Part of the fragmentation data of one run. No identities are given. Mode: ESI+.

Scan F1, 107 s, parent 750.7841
536.836 38
522.128 42
410.847 39
394.874 147
378.902 61
326.886 96
313.324 37
274.873 250
258.899 999
242.925 452
226.951 42
190.913 175
123.930 34
122.925 576
106.951 67
57.935 29

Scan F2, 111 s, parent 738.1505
723.022 61
456.053 342
455.308 62
397.041 104
396.035 755
337.022 231
336.012 91
303.989 147
295.011 154
294.003 235
287.992 58
277.001 291
275.993 999
257.980 61
233.983 268
196.242 53

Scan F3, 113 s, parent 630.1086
438.046 552
420.037 48
394.056 999
392.040 90
376.046 33
364.051 34
364.008 586
363.963 41
361.992 151
348.050 409
346.034 81
335.307 46
332.018 35
318.003 109
306.003 273
273.006 55
271.996 46
263.992 75
253.987 134
227.972 28
199.977 59
175.976 34

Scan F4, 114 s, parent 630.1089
623.257 33
438.046 539
420.033 31
394.056 999
392.040 70
380.000 32
364.008 514
361.992 123
348.050 392
346.034 80
332.019 51
318.004 88
306.003 209
304.003 53
273.005 48
263.992 70
253.987 96
227.974 27
225.992 58
199.977 60
136.061 50
98.060 30

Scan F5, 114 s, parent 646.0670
410.015 244
395.903 82
351.001 118
349.992 999
321.996 78
290.979 275
247.961 351
215.991 79
202.963 89
148.968 68
62.002 55

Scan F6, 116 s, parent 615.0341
423.008 999
404.998 891
386.986 150
361.007 202
342.997 131
337.008 155
335.028 137
318.997 145
317.018 285
299.008 110
273.028 100
267.002 770
248.991 784
231.017 87
229.038 79
223.013 259
211.028 93
205.002 478
186.992 216
161.012 161
143.002 132
98.976 80

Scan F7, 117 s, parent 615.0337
423.007 999
404.997 879
404.948 66
386.986 133
361.007 195
342.997 73
337.009 176
318.998 122
317.018 351
273.029 72
267.002 665
255.017 72
248.992 688
229.038 81
223.012 186
211.027 67
205.002 438
186.992 145
161.012 174
143.001 97
116.986 86
98.976 78

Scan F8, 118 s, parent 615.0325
423.005 999
404.996 887
386.986 130
361.008 176
342.995 74
337.008 219
335.027 112
318.996 94
317.052 89
317.020 292
273.028 149
267.003 634
255.016 88
248.992 724
230.981 84
229.038 134
223.012 199
205.002 410
186.991 197
161.012 94
143.001 89
98.976 82

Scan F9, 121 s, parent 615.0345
423.007 979
404.997 999
386.988 143
361.006 184
342.997 104
337.007 122
335.028 78
318.997 128
317.017 283
299.007 109
275.007 72
273.028 103
267.002 697
255.017 87
248.992 694
229.038 71
223.012 302
211.028 78
205.002 407
186.991 217
161.012 188
143.001 154

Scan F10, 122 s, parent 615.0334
423.007 999
404.997 895
386.988 130
361.007 181
342.998 77
337.007 129
335.029 62
318.997 103
317.018 308
273.028 98
267.002 677
255.017 104
248.992 643
231.017 61
229.040 95
223.013 277
211.027 88
205.002 425
186.991 166
161.012 138
143.002 123
98.976 62

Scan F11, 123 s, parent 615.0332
423.008 999
404.997 939
386.987 145
361.008 202
342.997 104
337.007 146
335.028 87
318.996 107
317.018 307
299.008 87
273.026 100
267.002 665
255.017 97
248.992 741
229.038 85
223.012 270
211.028 92
205.002 422
186.991 177
161.012 151
143.001 145
98.976 89

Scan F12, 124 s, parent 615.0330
423.007 999
404.997 908
386.987 117
361.007 179
342.998 89
337.007 143
335.029 101
318.998 108
317.018 261
275.006 70
273.028 103
267.002 597
255.017 104
248.992 738
229.038 77
223.013 281
211.028 64
205.002 402
186.991 173
161.012 175
143.002 142
98.976 64

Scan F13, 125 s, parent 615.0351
423.007 999
404.997 860
386.986 112
361.007 209
342.998 66
337.007 188
335.029 87
318.995 125
317.018 219
299.007 78
273.028 105
267.002 637
255.018 101
248.992 688
230.982 61
229.038 84
223.013 313
211.028 83
205.002 389
186.991 197
161.012 137
143.002 144

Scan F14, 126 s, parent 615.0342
423.007 999
404.997 868
386.987 146
361.007 182
342.997 69
337.007 160
335.029 99
318.998 120
317.019 279
299.007 106
275.008 59
273.028 84
267.002 635
255.018 69
248.992 693
229.038 68
223.012 244
211.027 64
205.002 429
186.991 200
161.012 137
143.001 140

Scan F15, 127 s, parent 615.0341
423.007 999
404.997 965
386.987 135
379.018 59
361.008 201
342.998 70
337.007 124
318.996 121
317.018 305
299.007 84
273.027 75
267.002 554
255.017 93
248.992 676
231.017 59
229.039 76
223.012 249
211.028 70
205.002 436
186.991 187
161.012 129
143.001 147

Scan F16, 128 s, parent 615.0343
423.006 999
404.997 895
386.986 121
361.007 191
337.008 90
335.279 71
335.028 91
318.998 122
317.054 59
317.018 255
299.008 104
273.028 64
267.002 585
255.018 78
248.992 617
229.039 74
223.012 271
205.002 375
186.992 169
161.012 129
143.002 124
98.976 57

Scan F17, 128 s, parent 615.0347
423.005 999
404.997 888
386.987 137
361.008 224
342.997 109
337.008 127
335.303 118
335.263 77
335.028 73
318.997 107
317.018 292
273.027 86
267.002 582
255.017 77
248.992 653
230.981 64
223.013 249
211.027 72
205.002 397
186.992 154
161.012 127
143.002 135

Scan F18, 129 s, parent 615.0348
423.006 999
405.045 79
404.997 982
386.986 93
361.008 188
342.997 91
337.007 119
335.028 89
318.996 115
317.052 68
317.018 328
273.028 116
267.002 580
255.017 122
248.992 635
223.012 306
205.002 420
186.992 151
161.012 122
143.002 108
116.986 75
84.960 61

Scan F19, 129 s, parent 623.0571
623.066 54
549.161 40
511.197 42
449.033 469
447.859 34
431.030 999
413.022 114
387.040 39
361.062 185
343.050 106
335.337 54
335.315 34
335.277 102
335.242 46
311.045 104
293.034 182
244.071 41
200.942 34
150.824 33
128.880 35

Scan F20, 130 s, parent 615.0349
484.106 86
423.006 960
405.046 101
404.997 999
386.987 154
361.008 215
342.995 122
337.007 157
335.030 77
318.998 105
317.052 104
317.019 319
299.007 81
273.029 96
267.002 688
255.017 98
248.991 653
223.013 223
205.002 436
186.991 162
161.012 161
143.002 104

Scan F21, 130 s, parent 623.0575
449.038 484
431.030 999
413.021 106
361.062 158
343.050 110
335.321 52
335.273 129
319.360 48
311.046 132
301.719 44
293.036 231
275.025 57
263.817 43
244.793 49
232.044 46
74.945 38
67.916 34

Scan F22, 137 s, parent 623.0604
605.100 30
526.430 24
449.099 93
449.041 166
448.998 98
431.087 165
431.040 143
430.988 999
412.979 211
361.061 75
343.048 33
325.061 28
311.044 137
293.034 64
292.999 138
287.043 21
275.019 29
274.988 250
269.033 35
256.979 35

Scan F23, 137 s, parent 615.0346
453.078 106
435.071 169
423.106 497
423.008 567
404.998 622
403.065 180
386.988 70
385.053 383
361.007 162
337.007 70
318.996 76
317.019 140
267.002 434
253.068 122
248.991 350
241.012 533
235.058 214
223.012 81
215.016 999
205.001 181
186.992 78
161.012 119

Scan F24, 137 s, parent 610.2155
413.135 93
413.085 65
395.117 200
395.077 356
383.116 47
377.066 161
365.104 111
239.072 73
219.067 81
219.031 54
213.076 999
210.061 50
195.065 918
189.056 48
177.054 177
167.070 61
151.075 60
151.039 58
149.060 56
147.029 84
145.050 52
129.018 91

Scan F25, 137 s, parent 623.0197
605.102 146
587.097 22
519.104 22
449.089 172
449.046 115
449.004 170
431.088 280
430.990 999
429.996 23
412.981 183
404.999 31
361.062 39
325.060 54
311.044 87
293.036 32
292.999 88
274.988 117
231.181 33

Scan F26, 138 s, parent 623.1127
623.117 529
605.103 195
519.101 70
449.098 372
449.040 593
431.087 679
431.031 999
430.990 771
413.024 137
412.975 245
404.996 89
387.041 59
379.071 63
361.062 265
343.054 132
325.061 171
311.044 509
293.035 253
292.999 123
274.988 226
269.033 75
237.027 67

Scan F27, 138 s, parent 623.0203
605.103 266
587.094 38
519.102 63
467.052 54
449.098 230
449.046 749
431.087 477
431.031 999
430.989 480
413.022 96
412.983 119
404.997 103
387.037 34
379.071 57
361.061 157
343.047 105
325.058 59
311.044 177
293.035 99
293.000 68
274.988 93
269.033 35

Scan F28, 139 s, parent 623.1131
605.100 115
519.107 69
449.098 106
449.049 630
431.088 184
431.035 505
430.993 999
413.027 85
412.982 133
404.998 68
387.042 44
361.061 90
343.051 68
331.067 57
311.044 107
293.035 91
292.998 121
274.988 90
246.721 44

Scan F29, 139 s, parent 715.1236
534.885 92
523.097 999
505.087 628
487.079 143
419.088 197
404.996 90
357.981 90
349.080 905
331.070 867
271.048 160
246.886 80
229.038 224
211.027 178
69.964 78
64.079 68
53.062 62

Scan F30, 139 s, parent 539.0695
453.481 38
365.052 63
347.042 999
303.015 37
287.022 231
279.016 45
277.000 265
269.248 35
261.006 601
234.990 122
226.999 55
216.979 42
185.849 28

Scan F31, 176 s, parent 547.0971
547.096 164
529.087 104
516.782 62
511.074 97
443.085 86
385.910 49
373.081 279
355.780 54
355.070 999
343.070 54
335.327 85
335.288 103
325.060 116
307.048 74
237.029 235
219.018 270

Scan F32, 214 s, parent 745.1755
745.175 102
493.044 68
410.076 999
392.064 395
56.023 52

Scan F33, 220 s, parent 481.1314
481.132 999
445.113 80
420.878 70
359.098 151
319.127 162
319.081 155
319.044 734
317.084 838
305.945 64
193.051 114
151.039 539
141.004 55
97.029 79
91.040 60
56.025 53

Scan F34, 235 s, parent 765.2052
475.122 103
409.182 40
409.111 107
379.098 85
313.070 999
185.042 39

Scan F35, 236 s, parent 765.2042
475.125 79
409.183 522
409.112 48
379.099 117
313.070 999
287.054 24
247.059 21
185.041 33

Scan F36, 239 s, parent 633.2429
511.206 49
471.146 47
438.142 26
415.128 328
397.117 999
377.111 34
311.104 22
293.090 30
281.033 29
263.023 132
245.012 51
239.023 67
231.113 27
221.012 23

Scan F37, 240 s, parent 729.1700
445.080 382
364.071 36
341.054 999
323.044 908
305.032 26
293.032 20
281.033 36
275.023 53
263.023 33
239.022 108
237.028 138
221.012 38
219.017 279
201.007 67
161.012 33
143.002 38

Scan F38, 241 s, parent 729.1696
445.080 363
364.070 49
341.054 999
323.044 904
305.034 26
281.033 34
275.023 51
263.022 33
239.022 113
237.028 124
221.012 30
219.017 259
201.007 66
161.012 38
143.002 35

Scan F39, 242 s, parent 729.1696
445.080 354
364.070 41
341.054 999
323.044 878
281.033 34
275.022 50
263.023 32
239.022 111
237.028 121
221.012 28
219.017 226
201.007 65
161.012 33
143.001 39

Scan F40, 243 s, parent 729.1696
651.446 22
445.080 370
384.105 27
364.071 30
341.054 999
323.044 828
319.827 23
305.034 33
286.979 23
281.032 39
275.023 42
252.117 22
239.022 93
237.027 104
221.012 41
219.018 193
201.008 63
161.012 39
143.002 47

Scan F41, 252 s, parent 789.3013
541.176 999
540.176 28
439.108 410
431.084 25
421.098 27
397.098 45
379.087 551
371.081 181
361.075 28
353.070 639
337.038 32
335.060 81
319.044 288
309.097 106
293.050 58
277.018 23
275.040 60
269.012 28
265.054 23
260.987 24
251.003 24
147.044 557

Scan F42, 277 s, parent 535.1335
535.135 83
431.121 235
369.121 183
347.065 216
345.122 644
327.113 360
323.064 733
305.054 680
287.047 112
269.070 128
261.064 999
243.054 635
237.063 90
219.054 473
217.074 95
205.002 599
201.045 121
186.991 293
183.033 81
143.002 131
116.986 165
98.976 158

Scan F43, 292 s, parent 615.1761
425.092 489
371.118 105
369.030 42
357.132 20
353.108 43
345.102 999
343.052 75
341.034 47
327.091 566
325.040 187
315.056 32
309.083 29
303.084 24
289.071 22
289.039 325
271.029 222
255.107 55
232.977 25
227.039 186
225.024 34
199.044 210

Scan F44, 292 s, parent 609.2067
419.122 999
401.111 111
377.111 31
359.101 47
307.070 205
301.059 68
289.059 718
283.070 56
265.059 510
247.049 299
229.038 43
205.037 43

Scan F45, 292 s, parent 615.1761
425.092 534
371.118 108
369.029 59
368.118 24
353.105 28
345.102 999
343.050 49
341.034 55
327.091 556
325.040 194
289.040 408
271.029 219
255.106 44
245.049 25
227.039 152
225.024 35
199.044 161

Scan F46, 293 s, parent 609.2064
419.122 999
401.111 105
377.111 27
359.102 50
307.070 175
301.059 71
289.059 662
283.071 55
265.059 455
247.049 259
229.038 40
205.039 36
187.029 23

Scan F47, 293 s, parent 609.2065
419.122 999
401.111 87
377.113 28
359.101 55
307.070 173
301.060 76
289.059 704
283.070 45
265.059 485
247.049 236
229.037 52
205.038 34

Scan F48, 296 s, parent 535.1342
475.113 120
473.133 107
413.111 94
401.038 119
399.057 193
383.137 104
373.043 193
355.070 147
339.039 99
337.059 112
327.075 100
323.065 342
305.054 488
296.049 130
287.047 136
279.075 488
263.043 102
261.065 999
243.053 270
233.070 247
219.054 161
186.991 131

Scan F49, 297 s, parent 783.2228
535.133 999
517.122 541
475.112 649
473.132 836
455.123 235
429.148 183
413.112 211
411.132 271
401.038 369
399.059 718
383.137 258
373.043 401
357.049 197
355.070 343
339.040 183
337.059 271
323.065 623
305.054 706
279.075 430
261.064 998
243.053 237
233.069 261

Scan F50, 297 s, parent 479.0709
461.061 122
375.059 67
373.081 83
323.064 346
317.065 303
305.053 361
303.049 119
279.075 590
267.001 79
263.043 134
261.064 999
248.992 106
243.054 194
233.069 307
230.981 57
223.013 82
219.054 122
215.059 72
205.001 174
186.991 204
161.012 58
143.001 73

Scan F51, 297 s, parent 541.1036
497.114 119
453.124 101
433.098 74
425.128 71
407.118 393
381.139 101
379.121 266
377.033 88
363.128 130
351.055 69
341.107 134
307.066 237
295.102 999
293.060 838
285.044 279
251.003 128
239.039 339
233.039 187
228.982 110
225.024 114
182.976 95
158.966 87

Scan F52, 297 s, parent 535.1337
475.112 174
473.133 155
411.133 96
401.038 150
399.059 216
373.043 223
357.048 93
355.070 173
339.038 103
337.059 132
327.075 94
323.065 331
305.054 429
296.049 168
287.043 190
279.075 470
261.064 999
243.054 255
233.069 328
219.054 126
215.058 95
186.991 133

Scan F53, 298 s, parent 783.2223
535.133 999
517.123 560
499.113 181
475.112 580
473.133 866
429.147 184
417.069 173
413.112 202
411.132 223
401.039 325
399.059 624
383.138 208
373.043 342
357.049 167
355.070 254
337.060 234
323.064 453
305.054 552
279.075 425
261.064 888
243.054 207
233.069 156

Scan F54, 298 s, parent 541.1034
497.115 89
453.124 123
425.128 82
407.117 357
381.137 101
379.122 202
377.034 82
363.128 148
351.055 77
341.109 116
307.066 253
295.102 999
293.060 830
285.045 217
281.084 75
279.107 68
251.003 108
239.039 327
233.039 194
228.982 125
225.023 104
182.976 77

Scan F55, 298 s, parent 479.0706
461.057 108
375.058 68
373.081 50
323.065 228
317.066 225
305.054 350
303.050 86
279.075 487
267.002 53
263.044 65
261.064 999
251.080 50
248.991 106
243.054 235
233.070 243
219.054 120
215.059 74
205.001 98
186.992 169
168.981 51
161.012 58
143.001 69

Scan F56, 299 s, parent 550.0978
506.108 215
442.092 275
416.112 248
386.029 228
370.108 219
276.029 271
262.013 999
248.034 400
246.018 376
230.023 353
206.023 562
205.951 244
202.028 226
188.013 481
170.002 225
161.961 370
149.961 275
125.961 283
107.951 277
90.948 553
72.938 218
55.935 263

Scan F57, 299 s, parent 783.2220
535.134 999
517.122 688
475.112 715
473.132 961
429.142 175
417.071 237
413.112 198
411.132 210
401.039 446
399.059 799
385.117 159
383.138 210
373.044 345
357.049 207
355.070 314
337.059 217
323.065 505
305.054 514
279.075 502
261.064 852
243.053 200
233.069 253

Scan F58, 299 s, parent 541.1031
497.116 122
479.098 75
453.123 142
451.108 92
407.119 370
389.067 109
381.139 112
379.124 247
379.078 432
363.130 102
353.070 87
351.057 83
341.109 140
307.064 265
295.102 999
293.060 705
285.047 250
251.003 114
239.039 327
233.039 109
225.023 91
182.977 96

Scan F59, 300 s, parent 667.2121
477.127 999
459.117 514
441.107 70
433.137 143
417.106 323
415.127 481
397.117 115
387.133 150
373.115 84
369.122 123
361.043 95
359.064 198
343.033 183
341.054 537
333.049 119
323.043 63
315.039 222
265.059 562
261.062 74
247.048 314
219.053 129
201.043 82

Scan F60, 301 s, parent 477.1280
417.106 175
415.127 187
387.132 112
369.122 97
361.044 115
359.064 242
343.033 132
341.053 459
333.049 105
315.039 324
301.070 105
296.049 109
283.070 118
279.075 152
265.059 999
261.064 295
247.049 628
237.065 100
233.069 118
221.069 164
219.054 543
201.044 168

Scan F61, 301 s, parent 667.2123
477.126 999
459.116 399
433.140 117
417.107 350
415.125 481
397.115 112
388.315 83
387.131 187
373.117 90
359.065 135
343.032 155
341.053 462
325.168 81
315.039 147
289.057 84
265.060 531
261.065 87
247.049 259
219.054 140
167.976 71

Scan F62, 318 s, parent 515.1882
515.194 999
475.335 40
395.224 46
347.095 316
335.110 502
325.890 42
274.841 38
234.925 51
82.915 37

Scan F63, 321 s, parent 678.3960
516.343 525
418.269 69
402.277 49
401.242 70
340.296 999
322.284 210
305.187 21
269.221 49
225.196 79
177.055 380

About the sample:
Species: Vaccinium macrocarpon
Instrument: Orbitrap Fusion
Sample: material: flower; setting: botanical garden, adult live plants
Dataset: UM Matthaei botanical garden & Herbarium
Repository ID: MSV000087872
